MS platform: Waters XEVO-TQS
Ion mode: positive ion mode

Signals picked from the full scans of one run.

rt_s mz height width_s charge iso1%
351 833.714 2.5e7 26 - -
353 694.628 3.2e7 97 - -
353 694.692 2.6e7 21 - -
353 327.394 2.5e7 14 - -
356 240.202 2.6e7 45 - -
358 833.650 2.3e7 10 - -
359 694.820 2.2e7 13 - -
360 585.301 2.4e7 22 - -
361 487.749 2.5e7 25 - -
361 833.778 2.3e7 29 - -
362 833.202 2.5e7 91 - -
364 240.074 2.7e7 11 - -
364 833.970 2.5e7 87 - -
364 757.483 2.4e7 8 - -
366 832.562 2.5e7 8 - -
367 513.801 2.5e7 14 - -
371 240.394 2.3e7 11 - -
374 240.330 2.6e7 9 - -
375 584.981 2.6e7 9 - -
375 585.237 2.4e7 9 - -
376 694.628 2.6e7 34 - -
376 536.269 2.3e7 16 - -
376 832.370 2.2e7 11 - -
378 686.563 2.3e7 16 - -
380 686.435 2.6e7 51 - -
380 535.629 2.2e7 9 - -
384 694.756 2.5e7 43 - -
387 585.301 2.3e7 7 - -
388 303.644 2.9e7 11 - -
390 833.842 2.5e7 48 - -
390 240.074 2.4e7 18 - -
391 240.394 2.3e7 13 - -
391 833.778 2.2e7 9 - -
393 612.377 2.4e7 6 - -
398 833.906 2.7e7 23 - -
398 327.394 2.4e7 30 - -
399 686.499 2.6e7 32 - -
399 240.010 2.4e7 10 - -
400 585.173 2.5e7 41 - -
401 585.237 2.8e7 11 - -
401 487.749 2.3e7 18 - -
406 833.906 2.7e7 8 - -
408 734.376 2.9e7 33 - -
408 584.981 2.6e7 9 - -
408 585.109 2.6e7 9 - -
408 585.301 2.5e7 13 - -
410 612.377 2.6e7 13 - -
412 834.098 2.4e7 50 - -
415 487.749 2.3e7 10 - -
416 832.498 2.5e7 10 - -
416 535.693 2.2e7 13 - -
417 240.330 2.7e7 41 - -
417 240.266 2.6e7 8 - -
417 240.202 2.6e7 25 - -
417 694.692 2.5e7 13 - -
420 760.299 2.8e7 151 - -
422 240.074 2.5e7 16 - -
423 686.435 2.4e7 6 - -
426 612.377 2.6e7 17 - -
427 513.801 2.5e7 22 - -
427 757.483 2.4e7 9 - -
427 535.693 2.4e7 5 - -
428 833.586 2.2e7 8 - -
432 833.842 2.5e7 37 - -
432 327.394 2.4e7 26 - -
432 832.370 2.3e7 21 - -
433 833.778 2.5e7 31 - -
434 833.906 2.6e7 91 - -
435 686.435 2.5e7 23 - -
436 240.138 2.5e7 34 - -
438 240.010 2.4e7 21 - -
439 240.074 2.4e7 24 - -
441 694.820 2.4e7 24 - -
442 832.498 2.7e7 33 - -
444 694.692 3.0e7 42 - -
446 240.266 2.5e7 19 - -
447 715.302 2.6e7 49 - -
447 832.434 2.5e7 7 - -
448 734.376 2.7e7 14 - -
449 712.550 2.6e7 125 - -
450 694.756 2.6e7 25 - -
450 757.483 2.3e7 13 - -
451 694.884 2.5e7 25 - -
451 833.586 2.3e7 8 - -
452 612.377 2.3e7 7 - -
455 694.628 2.7e7 86 - -
456 833.650 2.3e7 18 - -
457 487.749 2.3e7 17 - -
458 240.138 2.5e7 10 - -
458 585.365 2.4e7 9 - -
460 834.098 2.6e7 15 - -
460 833.202 2.4e7 29 - -
462 585.237 2.8e7 23 - -
463 240.202 2.4e7 15 - -
464 303.644 2.6e7 14 - -
464 612.377 2.5e7 15 - -
467 585.173 2.5e7 29 - -
467 834.034 2.3e7 47 - -
467 686.499 2.3e7 29 - -
467 327.394 2.3e7 17 - -
473 833.714 2.3e7 13 - -
474 833.778 2.6e7 59 - -
475 240.074 2.5e7 39 - -
476 536.269 2.4e7 48 - -
479 686.435 2.6e7 42 - -
482 694.884 2.3e7 11 - -
484 240.330 2.7e7 56 - -
484 240.138 2.3e7 22 - -
487 240.202 2.5e7 31 - -
490 612.377 2.3e7 9 - -
493 585.173 2.8e7 10 - -
493 832.562 2.7e7 141 - -
493 833.842 2.6e7 65 - -
495 240.394 2.4e7 35 - -
495 585.109 2.4e7 10 - -
496 240.266 2.6e7 61 - -
496 694.692 2.6e7 9 - -
496 694.756 2.5e7 30 - -
496 834.098 2.3e7 18 - -
496 833.714 2.3e7 13 - -
497 327.394 2.6e7 14 - -
500 734.376 2.6e7 33 - -
501 757.483 2.4e7 19 - -
501 240.010 2.3e7 14 - -
501 833.266 2.2e7 6 - -
503 686.499 2.5e7 9 - -
506 515.850 2.9e7 282 - -
507 303.644 2.4e7 6 - -
509 585.109 2.4e7 6 - -
511 535.693 2.5e7 127 - -
513 694.628 2.5e7 14 - -
514 686.499 2.5e7 13 - -
515 487.749 2.6e7 11 - -
519 832.498 2.5e7 29 - -
520 585.173 2.2e7 11 - -
521 584.981 2.3e7 9 - -
522 833.202 2.5e7 55 - -
524 833.906 2.3e7 9 - -
524 760.363 2.1e7 7 - -
527 240.394 2.5e7 19 - -
529 612.377 2.6e7 38 - -
530 694.628 2.5e7 18 - -
531 694.756 2.4e7 25 - -
533 686.499 2.3e7 16 - -
535 240.138 2.5e7 23 - -
536 833.970 2.7e7 156 - -
537 833.778 2.4e7 58 - -
538 833.906 2.6e7 31 - -
540 240.202 2.5e7 32 - -
540 536.269 2.3e7 19 - -
543 834.098 2.5e7 27 - -
544 832.434 2.3e7 10 - -
545 240.010 2.4e7 15 - -
546 513.801 2.7e7 30 - -
546 833.842 2.5e7 13 - -
549 239.946 2.1e7 7 - -
551 757.483 2.4e7 14 - -
552 694.628 2.4e7 15 - -
553 240.266 2.7e7 41 - -
553 585.173 2.4e7 14 - -
553 833.714 2.3e7 8 - -
554 694.884 2.2e7 8 - -
555 715.302 2.7e7 31 - -
555 694.820 2.5e7 22 - -
560 833.970 2.5e7 13 - -
560 834.162 2.4e7 10 - -
561 240.202 2.4e7 17 - -
562 585.237 2.7e7 19 - -
562 833.202 2.6e7 18 - -
562 585.301 2.6e7 10 - -
563 833.842 2.4e7 14 - -
567 585.045 2.6e7 13 - -
569 694.692 2.6e7 51 - -
571 513.801 2.9e7 11 - -
571 240.394 2.7e7 6 - -
571 240.010 2.4e7 16 - -
572 834.034 2.4e7 21 - -
575 535.693 2.3e7 13 - -
576 832.498 2.4e7 8 - -
578 757.483 2.5e7 15 - -
583 240.202 2.6e7 13 - -
584 686.499 2.6e7 27 - -
585 832.498 2.4e7 10 - -
587 240.074 2.4e7 7 - -
587 240.138 2.4e7 22 - -
587 760.363 2.3e7 15 - -
588 513.801 2.5e7 11 - -
589 832.434 2.2e7 14 - -
